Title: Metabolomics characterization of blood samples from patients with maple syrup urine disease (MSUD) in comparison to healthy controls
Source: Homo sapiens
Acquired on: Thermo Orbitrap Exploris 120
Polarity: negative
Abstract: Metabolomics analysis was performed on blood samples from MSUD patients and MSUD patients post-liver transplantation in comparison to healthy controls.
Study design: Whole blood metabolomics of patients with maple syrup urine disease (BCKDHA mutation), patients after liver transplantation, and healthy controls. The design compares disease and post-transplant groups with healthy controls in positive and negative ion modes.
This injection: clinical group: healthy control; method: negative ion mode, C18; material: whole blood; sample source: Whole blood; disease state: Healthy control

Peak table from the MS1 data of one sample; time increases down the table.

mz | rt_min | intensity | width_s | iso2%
555.221 | 1.95 | 6.0e5 | 4 | 9
98.939 | 1.95 | 5.6e5 | 18 | -
128.950 | 1.95 | 5.0e5 | 12 | -
173.955 | 1.95 | 5.0e5 | 20 | -
198.864 | 1.95 | 3.9e5 | 14 | -
213.150 | 1.95 | 2.4e5 | 9 | -
169.123 | 1.95 | 1.6e5 | 4 | -
283.110 | 1.95 | 9.4e4 | 2 | -
509.272 | 1.95 | 8.3e4 | 4 | -
655.146 | 1.95 | 8.0e4 | 1 | -
318.954 | 1.95 | 7.2e4 | 11 | -
222.841 | 1.95 | 6.2e4 | 11 | -
454.208 | 1.95 | 5.4e4 | 3 | -
223.028 | 1.96 | 4.5e5 | 3 | -
175.951 | 1.96 | 2.5e5 | 19 | -
135.895 | 1.96 | 1.5e5 | 15 | -
277.181 | 1.96 | 1.5e5 | 5 | -
217.854 | 1.96 | 1.4e5 | 15 | -
451.234 | 1.96 | 1.3e5 | 5 | -
535.123 | 1.96 | 1.1e5 | 2 | -
650.332 | 1.96 | 1.1e5 | 3 | -
224.028 | 1.96 | 9.6e4 | 3 | -
577.298 | 1.96 | 9.6e4 | 8 | -
449.150 | 1.96 | 9.5e4 | 4 | -
420.874 | 1.96 | 8.5e4 | 9 | -
399.237 | 1.96 | 8.1e4 | 5 | -
530.252 | 1.96 | 7.5e4 | 7 | -
431.171 | 1.96 | 6.5e4 | 3 | -
455.155 | 1.96 | 6.4e4 | 3 | -
299.186 | 1.96 | 5.5e4 | 7 | -
115.040 | 1.96 | 5.3e4 | 1 | -
157.123 | 1.96 | 5.5e5 | 3 | -
132.943 | 1.96 | 3.0e5 | 23 | -
445.187 | 1.96 | 2.4e5 | 2 | -
240.059 | 1.96 | 1.5e5 | 2 | -
523.164 | 1.96 | 1.3e5 | 10 | -
188.967 | 1.96 | 1.2e5 | 12 | -
275.057 | 1.96 | 9.2e4 | 11 | -
395.208 | 1.96 | 8.3e4 | 5 | -
493.134 | 1.96 | 6.8e4 | 5 | -
121.031 | 1.96 | 5.8e4 | 9 | -
437.218 | 1.96 | 5.5e4 | 5 | -
136.892 | 1.96 | 3.8e5 | 15 | -
156.945 | 1.96 | 1.6e5 | 25 | -
572.263 | 1.96 | 1.2e5 | 5 | -
232.868 | 1.96 | 1.2e5 | 11 | -
483.169 | 1.96 | 8.7e4 | 11 | -
499.174 | 1.96 | 8.6e4 | 4 | -
214.859 | 1.96 | 7.5e4 | 15 | -
745.225 | 1.96 | 6.6e4 | 3 | -
431.317 | 1.96 | 6.5e4 | 1 | -
199.865 | 1.96 | 6.1e4 | 8 | -
448.307 | 1.97 | 5.4e5 | 4 | -
231.870 | 1.97 | 5.0e5 | 13 | -
508.959 | 1.97 | 2.6e5 | 11 | -
462.963 | 1.97 | 1.8e5 | 3 | -
172.957 | 1.97 | 1.4e5 | 13 | -
481.154 | 1.97 | 1.1e5 | 6 | -
315.197 | 1.97 | 7.6e4 | 2 | -
418.974 | 1.97 | 7.2e4 | 4 | -
381.265 | 1.97 | 7.1e4 | 8 | -
290.070 | 1.97 | 6.0e4 | 4 | -
513.179 | 1.97 | 5.3e4 | 2 | -
255.088 | 1.97 | 4.6e5 | 4 | -
411.148 | 1.97 | 2.8e5 | 5 | -
217.962 | 1.97 | 2.3e5 | 17 | -
114.949 | 1.97 | 1.2e5 | 16 | -
359.223 | 1.97 | 8.6e4 | 8 | -
354.233 | 1.97 | 8.4e4 | 4 | -
132.900 | 1.97 | 8.0e4 | 13 | -
327.135 | 1.97 | 7.8e4 | 5 | -
461.182 | 1.97 | 7.0e4 | 4 | -
479.174 | 1.97 | 6.2e4 | 5 | -
311.982 | 1.97 | 5.4e4 | 3 | -
379.249 | 1.98 | 5.2e5 | 7 | -
355.230 | 1.98 | 4.6e5 | 6 | -
407.280 | 1.98 | 3.8e5 | 3 | -
576.295 | 1.98 | 2.7e5 | 8 | -
511.183 | 1.98 | 2.5e5 | 4 | -
265.181 | 1.98 | 1.9e5 | 3 | -
299.223 | 1.98 | 1.2e5 | 6 | -
381.228 | 1.98 | 6.6e4 | 9 | -
374.218 | 1.98 | 5.9e4 | 7 | -
379.230 | 1.98 | 9.2e4 | 7 | -
467.302 | 1.98 | 8.5e4 | 2 | -
253.181 | 1.98 | 7.6e4 | 8 | -
510.284 | 1.98 | 7.6e4 | 9 | -
558.284 | 1.99 | 1.0e5 | 8 | -
295.109 | 1.99 | 9.7e4 | 4 | -
100.931 | 1.99 | 8.7e4 | 19 | -
320.949 | 1.99 | 5.9e5 | 12 | 8
228.875 | 1.99 | 2.5e5 | 12 | -
279.197 | 1.99 | 2.0e5 | 6 | -
191.108 | 1.99 | 1.3e5 | 8 | -
323.223 | 1.99 | 1.2e5 | 6 | -
327.181 | 1.99 | 9.1e4 | 10 | -
300.852 | 1.99 | 9.0e4 | 12 | -
569.236 | 1.99 | 7.1e4 | 4 | -
453.249 | 1.99 | 6.2e4 | 7 | -
71.014 | 1.99 | 6.0e4 | 3 | -
211.134 | 2.00 | 6.6e5 | 3 | -
441.250 | 2.00 | 2.3e5 | 5 | -
249.150 | 2.00 | 1.7e5 | 8 | -
284.878 | 2.00 | 1.4e5 | 13 | -
498.290 | 2.00 | 1.1e5 | 5 | -
258.864 | 2.00 | 1.0e5 | 15 | -
321.207 | 2.00 | 7.3e4 | 9 | -
439.233 | 2.00 | 6.9e4 | 9 | -
512.186 | 2.00 | 6.6e4 | 5 | -
173.882 | 2.00 | 6.0e4 | 12 | -
299.186 | 2.00 | 5.7e4 | 2 | -
441.998 | 2.00 | 3.6e5 | 13 | -
467.265 | 2.00 | 6.0e4 | 6 | -
397.223 | 2.00 | 5.7e4 | 7 | -
548.232 | 2.00 | 5.2e4 | 3 | -
333.207 | 2.01 | 2.0e5 | 10 | -
262.096 | 2.01 | 1.9e5 | 2 | -
309.134 | 2.01 | 1.7e5 | 5 | -
277.145 | 2.01 | 1.5e5 | 3 | -
475.199 | 2.01 | 9.0e4 | 10 | -
177.055 | 2.01 | 5.8e4 | 18 | -
116.921 | 2.01 | 2.0e5 | 24 | -
534.985 | 2.01 | 1.7e5 | 2 | -
506.990 | 2.01 | 1.0e5 | 3 | -
195.139 | 2.01 | 9.8e4 | 7 | -
251.993 | 2.01 | 8.0e4 | 18 | -
379.212 | 2.01 | 7.5e4 | 8 | -
525.199 | 2.01 | 7.1e4 | 4 | -
343.176 | 2.01 | 5.5e4 | 3 | -
741.094 | 2.01 | 5.3e4 | 1 | -
357.228 | 2.01 | 5.3e4 | 4 | -
183.139 | 2.01 | 1.7e5 | 2 | -
489.213 | 2.01 | 1.5e5 | 5 | -
185.911 | 2.01 | 1.4e5 | 12 | -
162.914 | 2.01 | 1.3e5 | 13 | -
380.252 | 2.01 | 1.2e5 | 7 | -
251.165 | 2.01 | 1.0e5 | 7 | -
159.943 | 2.01 | 8.7e4 | 11 | -
277.050 | 2.01 | 8.5e4 | 20 | -
262.896 | 2.01 | 7.3e4 | 11 | -
509.960 | 2.01 | 6.9e4 | 10 | -
429.192 | 2.01 | 6.5e4 | 2 | -
401.254 | 2.01 | 6.4e4 | 6 | -
476.242 | 2.02 | 1.0e5 | 4 | -
634.910 | 2.02 | 8.2e4 | 2 | -
534.284 | 2.02 | 7.6e4 | 4 | -
425.254 | 2.02 | 5.7e4 | 6 | -
145.924 | 2.02 | 5.3e4 | 3 | -
203.021 | 2.02 | 5.2e4 | 2 | -
594.342 | 2.02 | 4.1e5 | 3 | -
257.176 | 2.02 | 1.8e5 | 2 | -
207.139 | 2.02 | 1.5e5 | 4 | -
580.326 | 2.02 | 1.4e5 | 3 | -
276.054 | 2.02 | 1.3e5 | 17 | -
338.242 | 2.02 | 1.1e5 | 2 | -
351.120 | 2.02 | 8.2e4 | 3 | -
237.150 | 2.02 | 8.1e4 | 6 | -
247.892 | 2.02 | 7.7e4 | 13 | -
578.310 | 2.02 | 5.9e4 | 11 | -
126.965 | 2.03 | 7.6e5 | 30 | -
492.273 | 2.03 | 5.5e5 | 8 | -
435.148 | 2.03 | 1.1e5 | 6 | -
325.120 | 2.03 | 8.8e4 | 3 | -
414.979 | 2.03 | 8.4e4 | 11 | -
171.139 | 2.03 | 6.0e5 | 4 | -
102.932 | 2.03 | 3.4e5 | 21 | -
251.132 | 2.03 | 1.9e5 | 3 | -
361.238 | 2.03 | 1.3e5 | 7 | -
421.155 | 2.03 | 1.3e5 | 3 | -
295.137 | 2.03 | 1.1e5 | 6 | -
426.877 | 2.03 | 1.0e5 | 2 | -
556.268 | 2.03 | 6.8e4 | 9 | -
194.853 | 2.03 | 6.4e4 | 9 | -
114.936 | 2.03 | 6.0e4 | 7 | -
337.133 | 2.03 | 5.6e4 | 2 | -
137.892 | 2.03 | 5.5e4 | 11 | -
123.902 | 2.03 | 5.3e4 | 6 | -
448.174 | 2.04 | 5.2e5 | 4 | -
128.950 | 2.04 | 5.1e5 | 12 | -
532.268 | 2.04 | 4.5e5 | 8 | -
517.130 | 2.04 | 3.9e5 | 2 | -
339.254 | 2.04 | 3.9e5 | 7 | -
194.082 | 2.04 | 2.5e5 | 2 | -
428.874 | 2.04 | 2.0e5 | 3 | -
430.871 | 2.04 | 1.7e5 | 3 | -
538.279 | 2.04 | 1.4e5 | 6 | -
557.129 | 2.04 | 1.2e5 | 4 | -
471.196 | 2.04 | 1.0e5 | 4 | -
485.104 | 2.04 | 9.9e4 | 2 | -
432.868 | 2.04 | 7.8e4 | 4 | -
488.895 | 2.04 | 7.7e4 | 2 | -
520.200 | 2.04 | 7.3e4 | 2 | -
513.122 | 2.04 | 3.2e5 | 4 | -
337.239 | 2.04 | 3.2e5 | 7 | -
241.181 | 2.04 | 1.8e5 | 11 | -
239.165 | 2.04 | 1.7e5 | 5 | -
283.137 | 2.04 | 1.5e5 | 3 | -
413.164 | 2.04 | 9.4e4 | 4 | -
592.326 | 2.04 | 8.5e4 | 5 | -
231.050 | 2.04 | 6.7e4 | 23 | -
